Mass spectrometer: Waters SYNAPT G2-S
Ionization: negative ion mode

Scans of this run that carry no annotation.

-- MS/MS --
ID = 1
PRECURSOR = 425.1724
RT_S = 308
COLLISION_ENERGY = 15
x=85.0295 y=6
x=136.0515 y=5
x=149.0595 y=15
x=150.0630 y=6
x=218.1302 y=19
x=219.1359 y=100
x=220.1398 y=12
x=262.1231 y=7
x=263.1263 y=53

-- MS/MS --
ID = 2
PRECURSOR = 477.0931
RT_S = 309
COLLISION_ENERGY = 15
x=85.0294 y=7
x=113.0232 y=9
x=136.0154 y=5
x=151.0021 y=10
x=164.0096 y=8
x=174.0304 y=5
x=199.0374 y=11
x=200.0448 y=8
x=201.0168 y=9
x=215.0684 y=6
x=241.0487 y=5
x=242.0549 y=18
x=243.0598 y=5
x=257.0780 y=9
x=286.0434 y=10
x=301.0666 y=100
x=302.0706 y=20
x=477.0920 y=34

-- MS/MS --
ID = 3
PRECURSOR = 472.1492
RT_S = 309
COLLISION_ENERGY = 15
x=80.0258 y=9
x=114.0282 y=9
x=142.9665 y=12
x=152.1052 y=29
x=157.0257 y=12
x=158.9594 y=12
x=159.0285 y=12
x=163.1125 y=17
x=181.0978 y=11
x=215.1418 y=8
x=216.9619 y=17
x=274.1412 y=17
x=278.0011 y=8
x=301.0585 y=11
x=301.0651 y=30
x=328.1349 y=12
x=429.1006 y=27
x=472.1467 y=100

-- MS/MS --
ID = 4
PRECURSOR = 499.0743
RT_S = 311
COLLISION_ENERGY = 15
x=107.0130 y=5
x=151.0026 y=33
x=164.0098 y=7
x=199.0378 y=6
x=201.0151 y=4
x=241.0477 y=9
x=242.0540 y=7
x=265.0087 y=6
x=285.0358 y=13
x=286.0440 y=13
x=301.0668 y=67
x=302.0702 y=15
x=308.0260 y=31
x=309.0269 y=9
x=323.0487 y=100
x=324.0513 y=22
x=499.0745 y=46

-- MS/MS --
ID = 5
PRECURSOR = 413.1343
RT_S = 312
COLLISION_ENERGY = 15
x=71.0137 y=8
x=152.0086 y=7
x=155.0917 y=12
x=158.0362 y=6
x=193.0298 y=7
x=242.0547 y=6
x=258.0838 y=7
x=266.9922 y=7
x=269.0768 y=10
x=270.0837 y=11
x=301.0612 y=9
x=301.0676 y=22
x=308.9246 y=7
x=345.1477 y=100
x=346.1507 y=13
x=347.1662 y=36
x=374.0372 y=6
x=396.2039 y=8

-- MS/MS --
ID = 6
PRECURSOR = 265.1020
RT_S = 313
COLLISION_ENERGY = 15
x=97.0666 y=38
x=116.9283 y=38
x=149.8866 y=26
x=151.1099 y=23
x=153.1184 y=35
x=163.0369 y=32
x=165.0519 y=100
x=166.0573 y=31
x=187.1132 y=25
x=197.1154 y=88
x=197.1193 y=54
x=205.1141 y=21
x=219.0961 y=38
x=219.1035 y=33
x=221.0459 y=32
x=265.1059 y=29

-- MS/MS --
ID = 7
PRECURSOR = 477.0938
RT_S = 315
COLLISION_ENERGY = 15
x=85.0289 y=6
x=113.0239 y=11
x=151.0033 y=9
x=175.0220 y=7
x=199.0378 y=13
x=200.0461 y=8
x=201.0174 y=10
x=202.0250 y=5
x=227.0321 y=5
x=240.0384 y=5
x=241.0486 y=5
x=242.0566 y=14
x=257.0794 y=12
x=286.0439 y=13
x=301.0676 y=100
x=302.0695 y=15
x=302.0771 y=5
x=477.0940 y=30

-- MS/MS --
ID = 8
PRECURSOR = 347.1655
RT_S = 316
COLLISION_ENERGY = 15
x=85.0285 y=50
x=87.0394 y=48
x=88.1026 y=45
x=96.0227 y=73
x=102.9487 y=70
x=108.9894 y=48
x=113.0237 y=66
x=132.0452 y=95
x=152.1748 y=70
x=193.0534 y=66
x=201.0162 y=59
x=203.0671 y=68
x=235.1233 y=91
x=246.0505 y=50
x=269.0394 y=70
x=278.7792 y=48
x=300.0335 y=57
x=347.1676 y=100

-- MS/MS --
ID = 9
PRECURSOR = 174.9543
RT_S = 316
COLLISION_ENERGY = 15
x=130.9689 y=43
x=148.1458 y=46
x=158.0512 y=48
x=173.0225 y=100

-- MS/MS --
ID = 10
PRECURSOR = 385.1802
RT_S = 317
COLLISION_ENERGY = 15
x=85.0280 y=92
x=95.0143 y=47
x=115.0394 y=68
x=130.9677 y=55
x=148.8982 y=47
x=149.9071 y=66
x=193.1177 y=44
x=206.8998 y=68
x=209.1147 y=71
x=223.8739 y=74
x=225.8643 y=52
x=243.8805 y=100
x=267.8254 y=61
x=271.1522 y=66
x=298.0399 y=53
x=319.1917 y=45
x=343.2061 y=49
x=385.1778 y=100

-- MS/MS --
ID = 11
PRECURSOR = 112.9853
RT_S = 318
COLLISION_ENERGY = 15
x=58.8356 y=100

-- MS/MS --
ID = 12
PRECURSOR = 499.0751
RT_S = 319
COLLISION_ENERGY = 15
x=107.0130 y=8
x=151.0018 y=34
x=164.0092 y=12
x=174.0336 y=8
x=199.0372 y=11
x=222.9974 y=7
x=265.0076 y=11
x=287.0492 y=7
x=301.0628 y=36
x=301.0731 y=19
x=302.0743 y=7
x=308.0254 y=63
x=323.0477 y=100
x=324.0531 y=22
x=451.3006 y=5
x=485.5066 y=5
x=491.1173 y=6
x=499.0737 y=60

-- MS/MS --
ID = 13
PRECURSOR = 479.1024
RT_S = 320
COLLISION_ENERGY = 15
x=159.0405 y=7
x=200.0419 y=14
x=201.0168 y=100
x=202.0197 y=23
x=216.1024 y=6
x=237.1066 y=7
x=273.1119 y=9
x=301.0660 y=18
x=302.0695 y=33
x=303.0714 y=6
x=324.8079 y=7
x=345.1523 y=20
x=345.1637 y=6
x=411.1932 y=8
x=413.1541 y=41
x=414.1605 y=7
x=414.1684 y=5
x=479.1049 y=5

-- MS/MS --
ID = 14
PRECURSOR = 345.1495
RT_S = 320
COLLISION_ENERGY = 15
x=85.0287 y=13
x=91.0400 y=22
x=99.0068 y=9
x=110.9739 y=8
x=111.0078 y=8
x=113.0251 y=25
x=159.0292 y=16
x=202.0985 y=16
x=221.1215 y=9
x=222.9829 y=8
x=263.0865 y=20
x=278.0327 y=16
x=285.8000 y=7
x=319.1489 y=13
x=345.1498 y=100

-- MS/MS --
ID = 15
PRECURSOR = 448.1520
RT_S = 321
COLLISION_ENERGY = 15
x=159.0428 y=11
x=160.0457 y=6
x=187.0382 y=5
x=272.1256 y=100
x=273.1288 y=24

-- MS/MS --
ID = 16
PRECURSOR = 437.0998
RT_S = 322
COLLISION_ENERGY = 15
x=79.0068 y=20
x=96.9591 y=13
x=121.0109 y=17
x=155.8990 y=14
x=161.0589 y=19
x=173.0579 y=22
x=186.0318 y=17
x=189.0548 y=57
x=189.0917 y=14
x=214.8187 y=20
x=235.1719 y=31
x=252.1828 y=15
x=261.0715 y=100
x=262.0753 y=39
x=262.1383 y=39
x=305.0490 y=16
x=391.2340 y=15
x=437.1019 y=56

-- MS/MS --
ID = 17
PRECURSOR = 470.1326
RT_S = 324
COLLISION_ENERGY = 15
x=93.1019 y=13
x=102.9493 y=8
x=113.0220 y=11
x=115.0550 y=14
x=159.0284 y=11
x=182.8760 y=8
x=198.8602 y=9
x=200.8779 y=12
x=229.0817 y=12
x=244.1554 y=10
x=264.1353 y=15
x=271.1205 y=18
x=272.1254 y=100
x=273.1214 y=11
x=277.1384 y=8
x=306.0000 y=9
x=401.1694 y=11
x=470.1301 y=57

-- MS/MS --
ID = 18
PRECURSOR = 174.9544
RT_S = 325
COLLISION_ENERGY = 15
x=107.0124 y=50
x=118.9644 y=100

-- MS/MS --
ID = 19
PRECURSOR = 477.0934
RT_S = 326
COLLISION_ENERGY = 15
x=136.0499 y=56
x=148.9088 y=44
x=160.9448 y=56
x=182.9938 y=58
x=211.8678 y=50
x=213.0564 y=78
x=217.0521 y=56
x=241.0500 y=60
x=241.0873 y=64
x=242.0863 y=76
x=256.0965 y=94
x=257.0815 y=46
x=265.1844 y=100
x=291.1637 y=50
x=295.1534 y=56
x=302.0706 y=72
x=373.9367 y=46
x=391.1007 y=44

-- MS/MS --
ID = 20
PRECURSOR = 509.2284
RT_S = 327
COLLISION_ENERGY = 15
x=83.0573 y=5
x=85.0305 y=14
x=158.9113 y=8
x=167.9078 y=5
x=168.1289 y=5
x=175.0249 y=8
x=227.8824 y=5
x=238.8671 y=7
x=254.8528 y=5
x=263.0953 y=4
x=309.0940 y=9
x=333.2014 y=100
x=334.1967 y=11
x=334.2079 y=29
x=335.2062 y=5
x=368.9477 y=4
x=434.5107 y=4
x=509.2255 y=13

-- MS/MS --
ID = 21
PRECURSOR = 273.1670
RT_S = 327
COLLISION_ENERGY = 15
x=80.1047 y=50
x=82.9570 y=47
x=95.0505 y=29
x=98.0682 y=32
x=106.9798 y=69
x=111.0796 y=32
x=119.0845 y=32
x=129.0930 y=27
x=137.0602 y=27
x=151.1125 y=49
x=154.9446 y=58
x=159.0439 y=100
x=162.0957 y=36
x=163.0400 y=41
x=191.9664 y=29
x=208.1297 y=37
x=208.8604 y=24
x=211.1508 y=66

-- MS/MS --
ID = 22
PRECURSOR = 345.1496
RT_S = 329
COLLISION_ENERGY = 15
x=85.0314 y=33
x=113.0240 y=41
x=123.0818 y=33
x=124.0065 y=33
x=131.9678 y=48
x=169.0137 y=100
x=201.0885 y=52
x=201.1248 y=54
x=229.0886 y=33
x=247.8585 y=85
x=264.9891 y=52
x=265.1396 y=41
x=271.1011 y=37
x=279.1174 y=37
x=299.1820 y=50
x=303.1547 y=48
x=304.0994 y=35
x=345.1529 y=52

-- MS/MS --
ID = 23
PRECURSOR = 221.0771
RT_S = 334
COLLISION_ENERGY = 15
x=132.9803 y=16
x=152.0974 y=11
x=175.0732 y=45
x=180.0047 y=13
x=221.0790 y=100

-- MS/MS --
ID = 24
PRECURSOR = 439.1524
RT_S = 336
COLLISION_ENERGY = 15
x=85.0291 y=18
x=113.0253 y=13
x=121.0662 y=7
x=136.0511 y=6
x=149.0600 y=40
x=150.0661 y=7
x=151.0754 y=6
x=204.1131 y=8
x=218.1288 y=41
x=219.1371 y=100
x=220.1397 y=26
x=262.1167 y=25
x=263.1241 y=29
x=421.1400 y=4
x=439.1526 y=72

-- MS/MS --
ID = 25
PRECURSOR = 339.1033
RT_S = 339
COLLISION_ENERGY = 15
x=85.0289 y=5
x=148.0522 y=100
x=149.0552 y=7
x=163.0753 y=18

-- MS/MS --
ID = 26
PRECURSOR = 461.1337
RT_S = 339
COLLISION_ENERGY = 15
x=113.0240 y=3
x=121.0639 y=3
x=149.0599 y=31
x=150.0632 y=4
x=189.0538 y=1
x=218.1285 y=4
x=219.1320 y=2
x=219.1392 y=2
x=245.0787 y=1
x=262.1172 y=3
x=285.1066 y=23
x=286.1102 y=3
x=286.1152 y=1
x=325.1012 y=2
x=461.1328 y=100

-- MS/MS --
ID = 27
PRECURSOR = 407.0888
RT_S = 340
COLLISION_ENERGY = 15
x=85.0300 y=14
x=95.0117 y=11
x=112.9849 y=7
x=123.9612 y=7
x=126.0127 y=7
x=148.0518 y=100
x=163.0758 y=7
x=164.0792 y=15
x=203.1234 y=8
x=213.1458 y=8
x=223.9056 y=12
x=231.0620 y=9
x=231.1560 y=20
x=246.1010 y=7
x=263.0623 y=11
x=273.0543 y=11
x=333.7298 y=9
x=393.1868 y=10

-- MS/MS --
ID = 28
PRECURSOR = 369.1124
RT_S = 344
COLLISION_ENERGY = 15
x=99.0091 y=5
x=135.0443 y=24
x=136.0466 y=4
x=163.0392 y=100
x=164.0418 y=11
x=178.0620 y=27
x=193.0846 y=13

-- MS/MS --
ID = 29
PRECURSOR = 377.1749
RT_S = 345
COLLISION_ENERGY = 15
x=124.0080 y=24
x=130.9651 y=15
x=133.0122 y=16
x=148.0517 y=81
x=163.0745 y=32
x=167.1078 y=25
x=172.9737 y=16
x=174.9523 y=38
x=175.9565 y=19
x=195.0328 y=18
x=201.1470 y=39
x=202.1494 y=13
x=219.8976 y=14
x=243.0311 y=100
x=248.1209 y=15
x=299.0916 y=17
x=334.0139 y=15
x=377.1766 y=39

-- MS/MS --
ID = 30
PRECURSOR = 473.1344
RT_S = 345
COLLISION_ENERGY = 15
x=113.0263 y=100
x=116.0120 y=24
x=116.9285 y=67
x=145.0623 y=36
x=187.0027 y=70
x=193.0323 y=47
x=199.9421 y=37
x=208.9503 y=26
x=243.8992 y=30
x=274.0562 y=45
x=297.1119 y=99
x=305.1165 y=31
x=316.9732 y=26
x=339.8586 y=36
x=355.1490 y=25
x=413.1439 y=34
x=427.1882 y=39
x=462.8827 y=44

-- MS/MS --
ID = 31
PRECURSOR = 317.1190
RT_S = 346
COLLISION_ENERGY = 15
x=85.0657 y=42
x=112.9856 y=91
x=116.9276 y=42
x=136.9355 y=44
x=147.0439 y=42
x=150.0910 y=53
x=173.0906 y=51
x=209.8685 y=38
x=212.8745 y=40
x=219.1005 y=84
x=225.0889 y=53
x=226.8041 y=58
x=227.8623 y=100
x=228.8873 y=73
x=232.0059 y=58
x=240.0713 y=38
x=251.0852 y=64
x=256.0529 y=56

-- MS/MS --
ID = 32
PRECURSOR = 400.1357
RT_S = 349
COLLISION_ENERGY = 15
x=85.0286 y=10
x=112.9861 y=21
x=124.0074 y=12
x=150.0630 y=14
x=166.0947 y=10
x=166.1222 y=10
x=206.0406 y=9
x=219.0995 y=48
x=220.1052 y=9
x=232.0314 y=9
x=243.8813 y=14
x=305.1561 y=11
x=320.1800 y=70
x=321.1846 y=19
x=322.1944 y=10
x=357.0935 y=11
x=384.2056 y=10
x=400.1349 y=100

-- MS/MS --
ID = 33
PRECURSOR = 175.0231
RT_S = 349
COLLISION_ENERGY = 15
x=86.9742 y=89
x=102.9713 y=100
x=130.9610 y=60
x=161.0376 y=57

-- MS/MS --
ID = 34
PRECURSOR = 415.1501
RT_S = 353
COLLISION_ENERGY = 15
x=75.0084 y=13
x=113.0224 y=15
x=131.0347 y=16
x=136.0473 y=10
x=148.0742 y=12
x=189.8713 y=10
x=191.9972 y=14
x=197.0705 y=15
x=204.1070 y=12
x=223.1123 y=9
x=224.0477 y=9
x=241.0859 y=9
x=323.9998 y=44
x=339.0236 y=29
x=347.1590 y=47
x=347.1675 y=100
x=348.1666 y=43
x=348.1791 y=11

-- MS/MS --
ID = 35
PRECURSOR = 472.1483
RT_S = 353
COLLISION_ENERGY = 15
x=103.0000 y=15
x=107.0128 y=17
x=113.0231 y=36
x=145.0602 y=26
x=151.0047 y=30
x=215.0298 y=18
x=269.1462 y=22
x=285.0346 y=31
x=297.2029 y=96
x=308.0251 y=17
x=309.0327 y=18
x=323.0395 y=15
x=323.0458 y=62
x=324.0448 y=17
x=324.0544 y=21
x=383.1273 y=21
x=403.0027 y=100
x=404.0054 y=34

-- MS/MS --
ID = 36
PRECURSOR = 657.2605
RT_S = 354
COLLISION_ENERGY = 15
x=113.0238 y=36
x=124.0146 y=50
x=139.0012 y=63
x=165.0175 y=37
x=198.1120 y=55
x=209.0550 y=36
x=272.0866 y=64
x=329.0665 y=41
x=332.2168 y=59
x=340.2311 y=42
x=387.1559 y=41
x=393.1715 y=41
x=403.0035 y=100
x=413.2073 y=37
x=495.9104 y=46
x=519.9065 y=36
x=543.1759 y=33
x=612.0295 y=49

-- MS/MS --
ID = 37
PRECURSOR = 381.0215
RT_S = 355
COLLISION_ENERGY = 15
x=107.0133 y=5
x=108.0212 y=5
x=134.0370 y=10
x=136.0148 y=5
x=151.0021 y=9
x=164.0097 y=9
x=174.0309 y=6
x=199.0378 y=8
x=201.0174 y=5
x=215.0319 y=5
x=229.0148 y=13
x=241.0468 y=5
x=242.0561 y=11
x=257.0786 y=5
x=286.0438 y=11
x=301.0671 y=100
x=302.0712 y=19
x=381.0217 y=34

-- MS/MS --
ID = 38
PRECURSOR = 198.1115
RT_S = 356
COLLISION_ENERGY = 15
x=74.0257 y=24
x=99.0084 y=37
x=105.0716 y=27
x=125.0395 y=13
x=148.1409 y=23
x=154.1283 y=13
x=198.1108 y=100

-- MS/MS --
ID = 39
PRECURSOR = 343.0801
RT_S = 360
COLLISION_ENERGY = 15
x=75.0103 y=4
x=79.9580 y=10
x=85.0275 y=6
x=87.0085 y=7
x=140.1078 y=12
x=149.0600 y=61
x=150.0644 y=13
x=150.0685 y=4
x=151.0767 y=14
x=165.0545 y=14
x=172.1068 y=4
x=219.1357 y=46
x=220.1395 y=10
x=229.0141 y=63
x=262.1353 y=8
x=263.1437 y=8
x=330.9998 y=4
x=343.0787 y=100

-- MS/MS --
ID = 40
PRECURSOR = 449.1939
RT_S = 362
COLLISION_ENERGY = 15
x=71.0134 y=4
x=123.0452 y=8
x=135.0438 y=26
x=159.0434 y=11
x=187.0400 y=4
x=206.1230 y=4
x=227.1040 y=4
x=242.9371 y=4
x=243.0635 y=5
x=245.9699 y=4
x=272.1268 y=61
x=273.1070 y=100
x=273.1305 y=20
x=274.1160 y=6
x=282.0698 y=4
x=381.0526 y=4
x=403.0040 y=4
x=432.1832 y=5

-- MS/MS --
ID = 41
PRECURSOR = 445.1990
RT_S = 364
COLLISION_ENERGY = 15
x=85.0285 y=19
x=87.0448 y=11
x=113.0233 y=28
x=159.0437 y=13
x=175.0236 y=6
x=269.1727 y=35
x=272.1261 y=100
x=273.1054 y=6
x=273.1301 y=6
x=445.1990 y=13

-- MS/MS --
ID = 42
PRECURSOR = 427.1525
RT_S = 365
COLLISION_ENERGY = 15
x=71.0118 y=49
x=85.0289 y=46
x=96.9582 y=100
x=113.0242 y=70
x=153.0915 y=23
x=158.0188 y=22
x=185.1128 y=20
x=191.1082 y=21
x=192.9775 y=21
x=193.0297 y=24
x=193.0341 y=66
x=207.1066 y=19
x=207.1356 y=30
x=226.0623 y=27
x=247.1257 y=23
x=251.1251 y=64
x=262.1140 y=26
x=360.0826 y=22

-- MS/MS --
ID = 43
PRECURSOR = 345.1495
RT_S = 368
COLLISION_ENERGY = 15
x=95.0143 y=18
x=113.0241 y=26
x=132.0055 y=13
x=150.1010 y=21
x=165.8999 y=14
x=186.0750 y=15
x=189.0883 y=25
x=194.0388 y=14
x=197.1175 y=13
x=202.0844 y=16
x=255.0446 y=12
x=255.0516 y=13
x=258.0451 y=24
x=265.1035 y=17
x=267.1532 y=24
x=286.1383 y=13
x=309.6712 y=21
x=345.1485 y=100

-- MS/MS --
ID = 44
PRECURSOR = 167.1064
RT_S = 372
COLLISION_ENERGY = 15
x=134.0051 y=7
x=167.1062 y=100

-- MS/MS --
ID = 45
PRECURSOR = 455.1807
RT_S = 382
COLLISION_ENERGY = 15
x=85.0270 y=5
x=101.0253 y=5
x=113.0236 y=14
x=114.0260 y=9
x=129.0913 y=14
x=175.0235 y=6
x=193.0347 y=10
x=211.1281 y=9
x=261.1438 y=17
x=279.1522 y=7
x=281.1725 y=9
x=284.9990 y=9
x=387.1595 y=75
x=388.1674 y=9
x=403.0818 y=5
x=428.1535 y=6
x=428.1642 y=8
x=455.1805 y=100

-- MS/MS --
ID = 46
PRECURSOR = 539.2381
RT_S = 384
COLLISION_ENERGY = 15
x=85.0293 y=1
x=113.0241 y=2
x=171.9094 y=1
x=193.0345 y=1
x=247.1674 y=2
x=305.2073 y=1
x=327.1915 y=1
x=333.2014 y=8
x=334.2060 y=1
x=345.2028 y=1
x=539.2377 y=100

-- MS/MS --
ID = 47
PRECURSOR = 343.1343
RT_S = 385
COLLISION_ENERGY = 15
x=71.0125 y=7
x=85.0287 y=20
x=95.0126 y=8
x=113.0229 y=48
x=167.1068 y=100
x=173.0233 y=7
x=178.0158 y=16
x=196.1030 y=6
x=213.1268 y=10
x=238.1805 y=6
x=239.0991 y=7
x=255.1623 y=6
x=274.1032 y=11
x=274.1161 y=7
x=278.1285 y=9
x=299.0803 y=7
x=300.1609 y=11
x=327.1370 y=6

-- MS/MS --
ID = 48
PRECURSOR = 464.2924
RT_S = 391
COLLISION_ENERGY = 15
x=273.0403 y=5
x=290.1759 y=5
x=299.0146 y=14
x=311.9908 y=8
x=327.0114 y=28
x=328.0171 y=8
x=329.0623 y=6
x=329.1594 y=7
x=342.0317 y=21
x=342.0401 y=4
x=343.3323 y=4
x=357.0562 y=58
x=372.0796 y=51
x=373.0845 y=14
x=387.1012 y=100
x=388.1032 y=4
x=402.2449 y=4
x=464.2934 y=46

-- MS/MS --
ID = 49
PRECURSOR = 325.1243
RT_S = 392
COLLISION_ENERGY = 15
x=149.0961 y=100
x=150.0993 y=10

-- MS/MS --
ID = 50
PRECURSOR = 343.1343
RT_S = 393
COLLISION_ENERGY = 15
x=85.0295 y=6
x=113.0242 y=8
x=167.1062 y=100
x=168.1086 y=9

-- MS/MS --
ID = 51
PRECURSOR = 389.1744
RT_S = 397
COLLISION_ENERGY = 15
x=75.0085 y=6
x=85.0289 y=12
x=101.0241 y=7
x=113.0235 y=13
x=129.0168 y=6
x=165.0898 y=5
x=171.0769 y=6
x=207.1374 y=7
x=213.1465 y=6
x=216.1685 y=8
x=236.1988 y=7
x=276.8886 y=7
x=316.0431 y=6
x=321.1995 y=12
x=321.2086 y=8
x=345.1885 y=9
x=346.1919 y=7
x=389.1761 y=100

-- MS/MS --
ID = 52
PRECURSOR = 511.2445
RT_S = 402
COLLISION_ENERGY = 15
x=85.0292 y=5
x=113.0232 y=8
x=116.9288 y=4
x=335.2173 y=100
x=336.2150 y=6
x=336.2228 y=12
x=337.2198 y=4
x=511.2458 y=33

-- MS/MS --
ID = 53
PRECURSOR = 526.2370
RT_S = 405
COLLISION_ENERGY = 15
x=96.9597 y=5
x=446.2830 y=100
x=447.2868 y=30
x=448.2894 y=4
x=461.2129 y=6
x=526.2372 y=97

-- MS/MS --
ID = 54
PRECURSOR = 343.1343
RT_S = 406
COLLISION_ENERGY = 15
x=85.0310 y=7
x=111.0127 y=6
x=113.0237 y=10
x=164.0083 y=5
x=167.1064 y=100
x=168.1107 y=10
x=169.1216 y=4
x=181.1236 y=5
x=249.0537 y=5
x=265.2172 y=7
x=301.0678 y=19

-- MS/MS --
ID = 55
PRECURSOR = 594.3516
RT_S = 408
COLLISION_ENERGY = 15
x=202.0701 y=3
x=391.2793 y=51
x=392.2821 y=9
x=393.2869 y=4
x=594.3508 y=100

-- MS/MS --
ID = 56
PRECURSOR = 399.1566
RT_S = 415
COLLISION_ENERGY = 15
x=75.0087 y=4
x=113.0242 y=5
x=331.1712 y=100
x=332.1750 y=16

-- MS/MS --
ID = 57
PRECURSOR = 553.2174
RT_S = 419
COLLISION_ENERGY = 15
x=114.0306 y=9
x=116.9282 y=10
x=189.9709 y=100
x=191.9693 y=54
x=192.9721 y=19
x=209.0411 y=11
x=275.0224 y=69
x=276.0274 y=25
x=277.0193 y=62
x=278.0226 y=13
x=376.2098 y=11
x=378.2277 y=23
x=379.2070 y=11
x=470.0833 y=10
x=471.2249 y=18
x=485.1773 y=10
x=509.2612 y=19
x=538.8907 y=10

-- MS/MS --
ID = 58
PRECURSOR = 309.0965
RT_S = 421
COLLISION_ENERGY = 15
x=71.0122 y=18
x=71.0154 y=15
x=80.9649 y=100
x=92.8827 y=16
x=131.1759 y=10
x=133.0627 y=12
x=134.9734 y=10
x=156.9101 y=18
x=174.9525 y=16
x=183.0126 y=37
x=197.7657 y=13
x=227.1276 y=17
x=243.1964 y=11
x=248.7922 y=13
x=251.1282 y=15
x=265.1099 y=32
x=266.1059 y=18
x=309.0940 y=50

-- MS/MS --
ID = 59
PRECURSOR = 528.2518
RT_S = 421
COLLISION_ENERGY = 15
x=386.2965 y=4
x=448.2978 y=100
x=449.3003 y=31
x=450.3024 y=6
x=528.2510 y=68

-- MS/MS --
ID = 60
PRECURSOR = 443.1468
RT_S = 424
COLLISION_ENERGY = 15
x=85.0287 y=8
x=113.0241 y=10
x=179.1432 y=36
x=223.1317 y=100
x=224.1346 y=9
x=267.1202 y=38
x=268.1227 y=6
